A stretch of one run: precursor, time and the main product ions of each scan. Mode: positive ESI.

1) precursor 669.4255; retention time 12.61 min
159.081 <8>, 193.085 <15>, 213.126 <15>, 225.129 <10>, 281.189 <35>, 282.191 <7>, 299.201 <100>, 300.205 <23>, 317.209 <52>, 318.221 <13>

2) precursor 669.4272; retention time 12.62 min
159.078 <7>, 193.092 <5>, 213.125 <14>, 225.125 <14>, 281.188 <33>, 282.193 <5>, 299.199 <100>, 300.203 <19>, 317.212 <42>, 318.217 <9>

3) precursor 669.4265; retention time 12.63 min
193.090 <8>, 213.126 <12>, 225.125 <13>, 243.137 <13>, 281.188 <43>, 282.194 <10>, 299.200 <100>, 300.206 <25>, 317.209 <60>, 318.216 <9>

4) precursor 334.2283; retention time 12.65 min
69.069 <27>, 157.063 <100>, 175.075 <36>, 177.091 <19>, 187.072 <38>, 189.092 <34>, 201.094 <20>, 217.122 <19>, 225.128 <21>, 243.136 <27>

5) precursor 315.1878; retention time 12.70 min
109.102 <42>, 157.067 <19>, 159.080 <52>, 171.081 <22>, 173.097 <24>, 189.092 <100>, 197.095 <20>, 201.090 <19>, 211.109 <39>, 225.125 <34>

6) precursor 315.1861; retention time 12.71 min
69.071 <13>, 109.101 <19>, 159.082 <14>, 171.079 <19>, 185.096 <15>, 189.089 <100>, 211.112 <13>, 213.128 <17>, 225.127 <12>, 279.175 <13>

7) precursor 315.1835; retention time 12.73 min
69.068 <19>, 109.101 <25>, 159.082 <19>, 175.076 <23>, 185.093 <16>, 189.091 <100>, 211.113 <20>, 213.127 <20>, 223.114 <21>, 279.173 <17>

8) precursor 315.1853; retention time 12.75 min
109.103 <26>, 159.083 <34>, 171.081 <23>, 189.092 <100>, 190.094 <20>, 211.111 <26>, 213.127 <20>, 223.110 <17>, 225.131 <18>, 279.170 <23>

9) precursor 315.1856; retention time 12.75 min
109.104 <26>, 159.084 <25>, 185.094 <26>, 189.091 <100>, 211.106 <24>, 213.124 <29>, 223.110 <34>, 225.120 <22>, 279.176 <24>, 297.185 <24>

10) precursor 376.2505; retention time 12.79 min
209.126 <63>, 223.128 <18>, 275.176 <21>, 276.180 <20>, 292.204 <100>, 293.191 <88>, 302.187 <83>, 303.202 <25>, 343.223 <22>

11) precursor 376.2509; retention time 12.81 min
126.053 <7>, 209.130 <43>, 218.129 <12>, 275.199 <10>, 292.202 <63>, 293.186 <67>, 294.190 <14>, 302.183 <100>, 303.191 <32>, 358.243 <14>

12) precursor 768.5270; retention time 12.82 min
376.259 <100>, 377.259 <25>, 378.285 <8>, 393.286 <88>, 393.401 <5>, 394.286 <26>, 396.252 <5>, 748.038 <5>

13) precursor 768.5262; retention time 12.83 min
376.259 <100>, 377.263 <22>, 393.286 <55>, 394.291 <20>

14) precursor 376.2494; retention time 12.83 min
126.054 <9>, 209.127 <40>, 218.129 <9>, 275.174 <15>, 292.200 <68>, 293.188 <69>, 294.194 <18>, 302.184 <100>, 303.192 <24>, 358.248 <19>

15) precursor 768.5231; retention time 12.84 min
376.257 <100>, 377.263 <23>, 378.266 <4>, 393.288 <69>, 394.287 <17>

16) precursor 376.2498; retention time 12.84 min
208.142 <6>, 209.130 <26>, 218.128 <13>, 275.177 <11>, 292.201 <67>, 293.188 <59>, 294.184 <10>, 302.184 <100>, 303.189 <21>, 358.247 <17>

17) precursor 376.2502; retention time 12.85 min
209.129 <46>, 210.136 <6>, 218.126 <11>, 275.181 <16>, 292.203 <71>, 293.187 <72>, 294.187 <17>, 302.188 <100>, 303.190 <19>, 358.252 <13>

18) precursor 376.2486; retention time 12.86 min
209.129 <46>, 218.126 <8>, 275.178 <12>, 292.201 <63>, 293.187 <70>, 294.199 <10>, 302.187 <100>, 303.189 <22>, 358.245 <13>, 359.247 <10>

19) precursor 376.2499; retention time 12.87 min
209.129 <29>, 218.126 <8>, 275.173 <13>, 292.201 <61>, 293.191 <54>, 294.195 <9>, 302.186 <100>, 303.189 <14>, 358.248 <18>, 359.265 <6>

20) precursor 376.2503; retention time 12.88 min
209.128 <50>, 219.113 <8>, 275.179 <16>, 292.201 <82>, 293.192 <68>, 294.190 <22>, 302.186 <100>, 303.194 <22>, 358.252 <15>, 359.247 <7>

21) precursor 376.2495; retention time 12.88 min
209.128 <34>, 218.133 <8>, 219.115 <7>, 275.174 <12>, 292.201 <69>, 293.188 <61>, 294.189 <16>, 302.186 <100>, 303.187 <22>, 358.248 <15>

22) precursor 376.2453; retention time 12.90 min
126.048 <8>, 209.130 <42>, 218.128 <17>, 275.178 <16>, 292.203 <67>, 293.190 <77>, 294.187 <16>, 302.184 <100>, 303.193 <15>, 358.242 <14>

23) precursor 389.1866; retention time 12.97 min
95.083 <11>, 109.101 <100>, 203.072 <26>, 227.066 <13>, 241.086 <24>, 255.096 <19>, 268.111 <12>, 269.119 <13>, 311.169 <45>, 329.173 <16>

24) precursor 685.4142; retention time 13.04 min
127.113 <10>, 161.091 <10>, 213.126 <20>, 225.124 <12>, 239.145 <14>, 281.191 <29>, 299.204 <100>, 300.205 <31>, 317.209 <28>, 317.260 <9>

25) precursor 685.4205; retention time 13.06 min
109.098 <9>, 127.111 <13>, 159.084 <8>, 171.084 <8>, 187.109 <10>, 213.125 <21>, 281.190 <23>, 299.199 <100>, 300.203 <17>, 317.213 <11>

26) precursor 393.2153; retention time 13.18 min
81.065 <6>, 95.046 <6>, 119.080 <8>, 191.147 <12>, 201.130 <7>, 219.132 <9>, 238.151 <6>, 297.198 <8>, 376.262 <100>, 377.259 <51>

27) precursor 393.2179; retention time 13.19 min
95.048 <28>, 133.100 <13>, 175.146 <11>, 191.143 <21>, 201.130 <13>, 219.139 <16>, 297.174 <21>, 302.185 <11>, 376.259 <100>, 377.277 <29>

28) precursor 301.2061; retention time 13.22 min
69.069 <27>, 147.081 <37>, 159.081 <100>, 171.081 <46>, 173.095 <57>, 185.095 <49>, 199.114 <26>, 213.127 <42>, 227.144 <61>, 283.208 <54>

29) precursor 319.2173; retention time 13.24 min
69.069 <20>, 147.079 <16>, 159.080 <100>, 161.096 <28>, 171.080 <43>, 173.095 <33>, 185.096 <29>, 199.112 <18>, 213.127 <16>, 227.142 <29>

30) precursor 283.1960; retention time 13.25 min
69.069 <40>, 81.068 <31>, 123.115 <46>, 147.082 <46>, 159.079 <52>, 171.081 <72>, 185.095 <100>, 199.113 <44>, 213.127 <29>, 227.142 <60>

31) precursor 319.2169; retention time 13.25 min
69.070 <18>, 147.080 <16>, 159.081 <100>, 161.096 <19>, 171.081 <38>, 173.096 <30>, 185.096 <26>, 199.111 <16>, 213.127 <14>, 227.144 <24>

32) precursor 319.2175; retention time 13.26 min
69.069 <17>, 147.080 <14>, 159.080 <100>, 161.095 <19>, 171.080 <35>, 173.095 <32>, 185.096 <29>, 199.111 <14>, 213.127 <15>, 227.143 <26>

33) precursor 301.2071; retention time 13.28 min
69.070 <27>, 147.080 <26>, 159.080 <100>, 171.081 <40>, 173.096 <49>, 185.096 <47>, 199.112 <26>, 213.127 <34>, 227.143 <59>, 283.205 <52>

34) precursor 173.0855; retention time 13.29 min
105.070 <16>, 115.056 <13>, 128.060 <42>, 129.068 <37>, 130.075 <26>, 145.098 <9>, 155.082 <22>, 157.065 <27>, 158.072 <100>, 159.075 <13>

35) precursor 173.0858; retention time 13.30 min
91.054 <12>, 105.070 <19>, 115.056 <24>, 128.061 <25>, 129.069 <28>, 130.075 <26>, 145.104 <12>, 155.084 <27>, 157.065 <33>, 158.073 <100>

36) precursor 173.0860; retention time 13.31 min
105.070 <19>, 115.055 <13>, 128.062 <25>, 129.070 <23>, 130.077 <22>, 145.066 <13>, 145.100 <11>, 155.086 <22>, 157.063 <22>, 158.072 <100>

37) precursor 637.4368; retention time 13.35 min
123.118 <9>, 159.080 <35>, 173.095 <7>, 185.098 <8>, 227.141 <10>, 283.206 <100>, 284.210 <21>, 301.217 <57>, 302.221 <13>, 319.228 <11>

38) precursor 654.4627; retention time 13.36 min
159.081 <26>, 173.096 <9>, 177.094 <6>, 283.206 <77>, 284.211 <15>, 301.217 <100>, 302.221 <26>, 319.227 <46>, 320.232 <12>, 336.254 <13>

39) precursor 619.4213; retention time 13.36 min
159.081 <24>, 173.098 <34>, 213.124 <25>, 227.144 <46>, 245.152 <48>, 283.205 <100>, 284.207 <20>, 565.395 <33>, 565.481 <20>, 583.402 <20>

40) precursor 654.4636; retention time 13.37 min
159.081 <18>, 173.096 <7>, 177.091 <7>, 283.207 <75>, 284.210 <18>, 301.217 <100>, 302.219 <20>, 319.227 <44>, 320.229 <9>, 336.256 <7>

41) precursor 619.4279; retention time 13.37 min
159.078 <43>, 173.097 <22>, 175.112 <20>, 227.144 <60>, 229.156 <21>, 245.156 <26>, 283.204 <100>, 284.210 <23>, 301.212 <17>, 565.402 <21>

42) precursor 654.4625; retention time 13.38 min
159.080 <16>, 177.090 <7>, 227.144 <5>, 283.206 <64>, 284.209 <12>, 301.216 <100>, 302.219 <21>, 319.225 <45>, 320.227 <9>, 336.255 <7>

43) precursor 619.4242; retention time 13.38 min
159.079 <48>, 161.097 <15>, 173.097 <26>, 215.143 <19>, 227.144 <45>, 245.153 <27>, 283.205 <100>, 284.208 <24>, 565.399 <23>, 583.410 <24>

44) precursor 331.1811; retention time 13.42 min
95.085 <26>, 109.101 <74>, 205.085 <32>, 225.091 <24>, 229.085 <45>, 243.100 <40>, 257.115 <30>, 261.114 <42>, 313.180 <100>, 314.185 <25>

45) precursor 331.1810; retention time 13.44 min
83.085 <33>, 109.101 <62>, 205.087 <34>, 228.080 <19>, 229.087 <51>, 243.104 <41>, 257.118 <18>, 261.109 <35>, 313.180 <100>, 314.180 <20>

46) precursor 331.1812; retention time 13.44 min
83.086 <21>, 109.102 <60>, 205.086 <31>, 217.089 <20>, 228.076 <19>, 229.087 <40>, 243.103 <26>, 261.115 <23>, 313.180 <100>, 314.183 <21>

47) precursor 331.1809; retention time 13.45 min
83.085 <29>, 109.101 <59>, 205.086 <41>, 217.088 <22>, 228.077 <21>, 229.086 <58>, 243.102 <35>, 261.114 <28>, 313.180 <100>, 314.186 <24>

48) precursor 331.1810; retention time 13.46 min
83.086 <26>, 109.101 <62>, 197.096 <18>, 205.087 <35>, 217.085 <18>, 229.085 <50>, 243.103 <34>, 261.113 <40>, 313.180 <100>, 314.182 <21>

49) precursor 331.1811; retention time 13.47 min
109.102 <64>, 205.084 <34>, 217.087 <24>, 228.078 <22>, 229.086 <54>, 243.099 <39>, 257.117 <22>, 261.112 <34>, 313.179 <100>, 314.184 <21>

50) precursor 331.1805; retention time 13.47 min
83.085 <24>, 109.102 <60>, 205.086 <30>, 217.085 <25>, 228.080 <23>, 229.085 <58>, 243.103 <38>, 257.119 <26>, 261.113 <32>, 313.180 <100>

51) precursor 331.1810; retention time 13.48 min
83.086 <27>, 109.101 <64>, 205.086 <34>, 217.087 <22>, 229.087 <49>, 231.098 <24>, 243.103 <42>, 261.113 <28>, 313.180 <100>, 314.184 <23>

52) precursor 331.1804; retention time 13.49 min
83.085 <26>, 109.101 <69>, 205.087 <24>, 217.086 <25>, 229.086 <53>, 243.102 <36>, 257.120 <24>, 261.115 <42>, 313.181 <100>, 314.182 <27>

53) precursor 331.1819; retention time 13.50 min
83.086 <25>, 109.101 <70>, 197.093 <23>, 205.085 <35>, 229.085 <64>, 231.101 <24>, 243.102 <53>, 261.113 <40>, 313.182 <100>, 314.181 <26>

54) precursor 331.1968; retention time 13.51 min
83.086 <28>, 109.101 <79>, 205.089 <39>, 229.089 <55>, 231.105 <25>, 243.102 <44>, 257.119 <25>, 261.112 <38>, 313.181 <100>, 314.181 <29>

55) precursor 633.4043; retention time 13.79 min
109.101 <37>, 159.082 <17>, 225.129 <31>, 243.142 <19>, 281.190 <100>, 282.196 <25>, 299.201 <87>, 300.205 <20>, 317.211 <90>, 318.213 <20>

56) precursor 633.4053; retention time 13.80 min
109.102 <34>, 159.080 <14>, 225.128 <28>, 243.138 <20>, 281.191 <100>, 282.193 <28>, 299.200 <91>, 300.205 <21>, 317.211 <83>, 318.214 <13>

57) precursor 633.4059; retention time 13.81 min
109.101 <40>, 159.080 <13>, 225.129 <34>, 243.137 <19>, 281.190 <96>, 282.193 <24>, 299.201 <100>, 300.202 <21>, 317.211 <95>, 318.216 <15>

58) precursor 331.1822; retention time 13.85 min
67.055 <12>, 81.070 <7>, 107.086 <4>, 109.101 <100>, 110.105 <10>, 205.085 <13>, 229.083 <4>, 231.099 <8>, 287.167 <6>, 313.182 <5>

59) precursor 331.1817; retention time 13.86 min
67.054 <12>, 81.069 <6>, 107.086 <5>, 109.101 <100>, 110.104 <9>, 121.101 <5>, 205.086 <14>, 231.101 <5>, 287.164 <3>, 313.180 <4>

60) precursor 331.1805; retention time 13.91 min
67.054 <13>, 81.070 <5>, 107.086 <4>, 109.101 <100>, 110.104 <9>, 121.101 <5>, 159.081 <4>, 205.086 <14>, 231.102 <5>, 243.102 <3>

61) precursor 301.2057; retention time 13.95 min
69.069 <72>, 159.080 <82>, 161.096 <67>, 171.082 <26>, 173.095 <100>, 175.111 <37>, 185.094 <48>, 199.112 <26>, 213.127 <23>, 227.145 <38>

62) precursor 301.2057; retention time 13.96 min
69.069 <47>, 147.081 <38>, 159.081 <100>, 161.097 <63>, 171.080 <53>, 173.097 <94>, 175.111 <39>, 185.095 <51>, 201.127 <32>, 227.142 <46>

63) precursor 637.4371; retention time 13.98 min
123.119 <8>, 159.080 <32>, 173.098 <10>, 185.100 <10>, 187.115 <9>, 227.143 <10>, 283.205 <100>, 284.210 <22>, 301.215 <59>, 302.224 <15>

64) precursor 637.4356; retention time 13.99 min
123.115 <14>, 159.080 <35>, 171.084 <8>, 173.097 <11>, 185.095 <15>, 227.146 <9>, 283.206 <100>, 284.209 <20>, 301.217 <55>, 302.221 <16>

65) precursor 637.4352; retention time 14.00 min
123.115 <13>, 159.080 <28>, 171.080 <11>, 173.097 <9>, 185.100 <13>, 227.143 <11>, 283.206 <100>, 284.209 <27>, 301.217 <56>, 302.219 <13>

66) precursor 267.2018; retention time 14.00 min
155.085 <26>, 156.093 <13>, 169.100 <100>, 170.107 <15>, 183.116 <23>, 196.122 <19>, 197.134 <31>, 211.150 <80>, 212.152 <10>, 225.162 <10>

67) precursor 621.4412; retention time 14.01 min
123.117 <9>, 159.080 <22>, 171.076 <7>, 173.096 <10>, 185.094 <13>, 267.211 <8>, 283.204 <100>, 284.207 <20>, 301.215 <65>, 302.215 <13>

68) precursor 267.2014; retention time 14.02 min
155.085 <27>, 157.100 <16>, 169.102 <100>, 170.108 <13>, 173.132 <9>, 183.116 <32>, 196.126 <15>, 197.132 <31>, 211.148 <73>, 212.155 <11>

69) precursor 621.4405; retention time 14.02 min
123.116 <10>, 159.082 <26>, 173.093 <12>, 185.098 <10>, 227.143 <8>, 267.211 <14>, 283.204 <100>, 284.211 <22>, 301.217 <50>, 302.220 <11>

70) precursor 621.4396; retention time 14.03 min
123.116 <12>, 159.081 <28>, 173.095 <9>, 185.098 <14>, 227.143 <9>, 267.213 <17>, 283.205 <100>, 284.211 <18>, 301.215 <61>, 302.219 <15>

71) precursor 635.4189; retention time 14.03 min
123.115 <15>, 159.079 <43>, 185.095 <19>, 261.147 <23>, 281.189 <18>, 283.206 <100>, 284.211 <25>, 299.201 <19>, 301.214 <64>, 317.210 <24>

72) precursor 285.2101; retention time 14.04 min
69.070 <30>, 145.101 <66>, 155.085 <34>, 157.101 <39>, 169.101 <63>, 173.097 <100>, 183.114 <61>, 185.095 <27>, 197.133 <56>, 211.148 <53>

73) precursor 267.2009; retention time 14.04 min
155.086 <26>, 157.100 <14>, 169.101 <100>, 170.106 <16>, 183.117 <30>, 196.125 <10>, 197.134 <33>, 211.149 <65>, 212.154 <10>, 225.163 <12>

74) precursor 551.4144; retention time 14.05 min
145.103 <30>, 157.102 <32>, 159.119 <91>, 211.150 <43>, 213.163 <30>, 265.196 <28>, 267.210 <36>, 283.205 <33>, 533.420 <100>, 534.419 <34>

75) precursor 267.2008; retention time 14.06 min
155.086 <23>, 157.100 <10>, 169.101 <100>, 170.104 <15>, 183.116 <25>, 196.125 <10>, 197.132 <35>, 211.147 <56>, 212.152 <11>, 225.162 <11>

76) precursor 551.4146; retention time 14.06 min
123.119 <9>, 159.118 <27>, 211.149 <12>, 213.161 <14>, 265.196 <10>, 267.212 <16>, 283.205 <16>, 533.418 <22>, 534.413 <12>, 551.423 <100>

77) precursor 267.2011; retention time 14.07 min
155.085 <26>, 157.102 <14>, 169.101 <100>, 170.106 <18>, 183.116 <31>, 196.123 <11>, 197.132 <40>, 211.149 <63>, 212.152 <14>, 225.162 <11>

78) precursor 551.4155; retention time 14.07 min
145.102 <9>, 157.102 <10>, 159.118 <28>, 213.165 <12>, 265.196 <9>, 267.211 <12>, 283.205 <15>, 533.420 <32>, 534.423 <12>, 551.423 <100>

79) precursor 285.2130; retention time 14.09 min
69.070 <32>, 145.100 <55>, 155.087 <32>, 157.100 <42>, 159.114 <25>, 169.100 <100>, 173.096 <89>, 183.119 <38>, 197.131 <55>, 211.149 <55>

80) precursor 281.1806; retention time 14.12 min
107.085 <36>, 109.102 <33>, 121.064 <40>, 147.079 <34>, 159.079 <47>, 171.080 <68>, 173.095 <53>, 185.096 <52>, 211.112 <40>, 225.128 <100>

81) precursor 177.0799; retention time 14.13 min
91.054 <50>, 115.054 <29>, 116.062 <24>, 128.058 <12>, 129.073 <21>, 131.085 <100>, 132.090 <7>, 141.071 <14>, 144.061 <27>, 159.078 <31>

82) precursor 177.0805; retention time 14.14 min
91.054 <79>, 115.052 <28>, 116.063 <58>, 129.073 <15>, 131.086 <100>, 132.090 <8>, 141.072 <15>, 144.056 <31>, 159.080 <54>, 169.081 <7>

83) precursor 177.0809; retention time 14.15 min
91.054 <71>, 115.057 <16>, 116.061 <52>, 129.072 <11>, 131.085 <100>, 132.091 <8>, 141.069 <19>, 144.058 <30>, 159.081 <60>, 162.066 <5>

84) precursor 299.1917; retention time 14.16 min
109.101 <36>, 159.082 <65>, 171.082 <63>, 173.094 <41>, 177.090 <100>, 185.095 <79>, 191.105 <37>, 211.113 <37>, 225.129 <59>, 281.192 <55>

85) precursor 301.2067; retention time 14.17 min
69.069 <23>, 109.101 <16>, 159.080 <37>, 171.079 <33>, 173.096 <18>, 177.091 <100>, 185.096 <24>, 191.107 <31>, 217.121 <23>, 225.125 <14>

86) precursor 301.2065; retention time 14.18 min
69.069 <27>, 159.081 <44>, 161.098 <18>, 171.080 <26>, 173.096 <25>, 177.091 <100>, 185.094 <25>, 191.105 <44>, 213.128 <20>, 217.119 <24>

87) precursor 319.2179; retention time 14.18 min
69.069 <14>, 131.084 <7>, 159.080 <20>, 169.096 <9>, 177.091 <100>, 178.094 <13>, 189.091 <15>, 191.107 <9>, 211.149 <8>, 217.124 <10>

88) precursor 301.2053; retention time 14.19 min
69.070 <26>, 109.100 <13>, 159.080 <35>, 161.095 <23>, 171.081 <22>, 173.097 <16>, 177.090 <100>, 185.095 <26>, 191.109 <22>, 217.121 <22>

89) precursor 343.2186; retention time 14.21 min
83.086 <9>, 161.092 <8>, 173.097 <7>, 185.096 <33>, 199.114 <13>, 199.147 <9>, 201.131 <7>, 227.143 <100>, 228.150 <11>, 283.208 <8>

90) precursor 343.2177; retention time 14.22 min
69.071 <14>, 97.114 <8>, 173.096 <9>, 185.097 <43>, 199.112 <16>, 201.126 <10>, 213.128 <13>, 227.144 <100>, 228.148 <18>, 283.203 <13>

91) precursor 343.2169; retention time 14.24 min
109.102 <13>, 159.087 <8>, 185.096 <40>, 199.110 <18>, 199.144 <8>, 201.126 <8>, 227.143 <100>, 228.145 <12>, 241.164 <15>, 283.202 <12>

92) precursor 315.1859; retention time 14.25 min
195.117 <45>, 196.119 <5>, 211.110 <4>, 213.090 <7>, 223.112 <58>, 224.115 <6>, 226.102 <5>, 229.117 <4>, 241.124 <100>, 242.125 <19>

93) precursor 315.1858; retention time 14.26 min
195.116 <35>, 196.122 <6>, 211.074 <5>, 213.090 <6>, 223.113 <45>, 224.113 <8>, 226.099 <4>, 227.107 <4>, 241.124 <100>, 242.127 <14>

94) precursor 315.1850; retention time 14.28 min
195.117 <37>, 196.120 <8>, 211.078 <4>, 213.090 <9>, 223.111 <52>, 224.113 <8>, 226.099 <5>, 241.123 <100>, 242.124 <20>

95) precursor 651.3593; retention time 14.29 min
241.120 <10>, 241.166 <12>, 281.194 <8>, 299.201 <16>, 301.238 <8>, 315.194 <15>, 317.205 <18>, 337.175 <100>, 338.184 <21>, 339.181 <7>

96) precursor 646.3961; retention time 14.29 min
241.122 <82>, 242.128 <13>, 259.133 <27>, 259.293 <5>, 297.167 <7>, 315.197 <100>, 316.202 <28>, 317.204 <5>

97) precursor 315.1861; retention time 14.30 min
83.086 <3>, 195.115 <39>, 196.119 <6>, 211.071 <4>, 213.092 <11>, 223.111 <55>, 224.115 <10>, 226.096 <6>, 241.122 <100>, 242.125 <20>

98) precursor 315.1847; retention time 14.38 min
195.117 <39>, 196.119 <6>, 211.074 <4>, 213.091 <6>, 215.108 <4>, 223.112 <55>, 224.117 <10>, 226.098 <9>, 241.125 <100>, 242.125 <20>

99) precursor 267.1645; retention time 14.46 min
83.047 <11>, 169.109 <10>, 193.105 <14>, 197.089 <12>, 209.097 <8>, 210.110 <7>, 211.113 <100>, 212.114 <20>, 224.114 <10>, 225.130 <21>

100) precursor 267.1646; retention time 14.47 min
169.102 <10>, 178.076 <13>, 193.104 <15>, 197.101 <14>, 211.112 <100>, 212.112 <13>, 213.127 <9>, 224.126 <15>, 225.129 <19>, 226.136 <10>

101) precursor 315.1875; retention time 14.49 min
83.085 <27>, 195.116 <40>, 215.108 <29>, 223.112 <65>, 228.113 <46>, 229.122 <24>, 241.123 <100>, 242.125 <22>, 255.142 <25>, 297.185 <52>

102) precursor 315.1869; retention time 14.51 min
69.070 <19>, 83.085 <27>, 195.116 <40>, 215.105 <35>, 223.112 <44>, 228.114 <64>, 229.121 <25>, 241.123 <100>, 255.135 <21>, 297.184 <51>

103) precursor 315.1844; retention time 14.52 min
83.085 <46>, 195.118 <28>, 215.107 <41>, 223.114 <44>, 227.108 <18>, 228.113 <64>, 229.121 <36>, 241.124 <100>, 255.137 <18>, 297.184 <63>

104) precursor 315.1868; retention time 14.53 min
83.085 <38>, 195.119 <31>, 215.109 <33>, 223.110 <73>, 227.107 <26>, 228.114 <56>, 229.117 <25>, 241.121 <100>, 242.127 <24>, 297.187 <57>

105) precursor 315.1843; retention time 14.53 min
83.084 <32>, 195.120 <44>, 215.105 <34>, 223.110 <59>, 227.104 <32>, 228.113 <64>, 229.121 <23>, 241.124 <100>, 242.127 <27>, 297.184 <65>

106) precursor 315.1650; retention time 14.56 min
69.070 <20>, 83.087 <37>, 195.117 <31>, 213.089 <21>, 215.106 <36>, 223.112 <55>, 228.115 <68>, 229.123 <29>, 241.122 <100>, 297.185 <52>

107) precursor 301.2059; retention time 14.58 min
69.071 <21>, 81.071 <20>, 147.079 <21>, 159.079 <100>, 161.091 <17>, 171.080 <36>, 173.095 <28>, 185.100 <24>, 213.126 <16>, 227.143 <17>

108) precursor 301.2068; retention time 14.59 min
69.070 <19>, 81.071 <18>, 121.066 <20>, 159.080 <100>, 160.081 <18>, 161.097 <19>, 171.078 <36>, 173.095 <50>, 185.097 <43>, 199.109 <18>

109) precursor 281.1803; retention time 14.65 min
171.080 <48>, 173.095 <16>, 185.098 <26>, 196.090 <13>, 197.096 <26>, 199.111 <18>, 211.114 <66>, 225.128 <100>, 226.130 <15>, 227.141 <14>

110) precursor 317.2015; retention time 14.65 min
147.081 <100>, 159.079 <68>, 161.095 <56>, 171.081 <69>, 173.097 <45>, 185.095 <77>, 187.111 <41>, 211.111 <54>, 225.127 <64>, 281.192 <63>

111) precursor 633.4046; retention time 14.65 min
171.079 <12>, 185.097 <10>, 211.113 <16>, 225.128 <40>, 269.191 <28>, 281.190 <100>, 282.194 <23>, 299.201 <70>, 300.206 <14>, 317.210 <19>

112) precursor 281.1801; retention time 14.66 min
135.115 <14>, 171.079 <55>, 173.096 <13>, 183.083 <13>, 185.095 <26>, 197.093 <38>, 211.110 <63>, 225.127 <100>, 226.130 <22>, 239.141 <15>

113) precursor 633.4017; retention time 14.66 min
171.081 <11>, 185.093 <8>, 211.112 <8>, 225.127 <40>, 269.191 <30>, 281.191 <100>, 282.195 <21>, 299.200 <70>, 300.206 <17>, 317.214 <15>

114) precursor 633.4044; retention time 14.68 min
171.083 <7>, 211.111 <9>, 225.126 <36>, 226.137 <7>, 269.189 <26>, 281.191 <100>, 282.192 <23>, 299.200 <67>, 300.206 <15>, 317.211 <18>

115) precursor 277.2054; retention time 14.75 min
67.057 <19>, 69.068 <23>, 79.055 <42>, 81.069 <25>, 91.055 <20>, 93.070 <100>, 95.087 <23>, 107.085 <33>, 121.103 <34>, 135.117 <25>

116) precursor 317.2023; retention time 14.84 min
69.070 <27>, 109.101 <60>, 159.079 <32>, 177.090 <100>, 191.106 <26>, 217.120 <35>, 229.158 <34>, 243.140 <24>, 281.188 <40>, 299.200 <31>

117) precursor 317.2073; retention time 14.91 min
69.069 <23>, 109.102 <57>, 159.080 <32>, 175.075 <19>, 177.089 <100>, 178.093 <20>, 201.090 <19>, 217.121 <26>, 229.155 <22>, 281.189 <34>

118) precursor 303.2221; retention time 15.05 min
69.070 <11>, 147.080 <12>, 161.096 <29>, 173.097 <18>, 175.111 <100>, 176.119 <18>, 187.111 <13>, 201.127 <40>, 215.138 <16>, 285.222 <19>

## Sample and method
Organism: Eremophila phyllopoda
Mass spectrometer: micrOTOF-Q II
Phylogenetic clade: h11
Setting: eremean
Material: leaf extract
Project: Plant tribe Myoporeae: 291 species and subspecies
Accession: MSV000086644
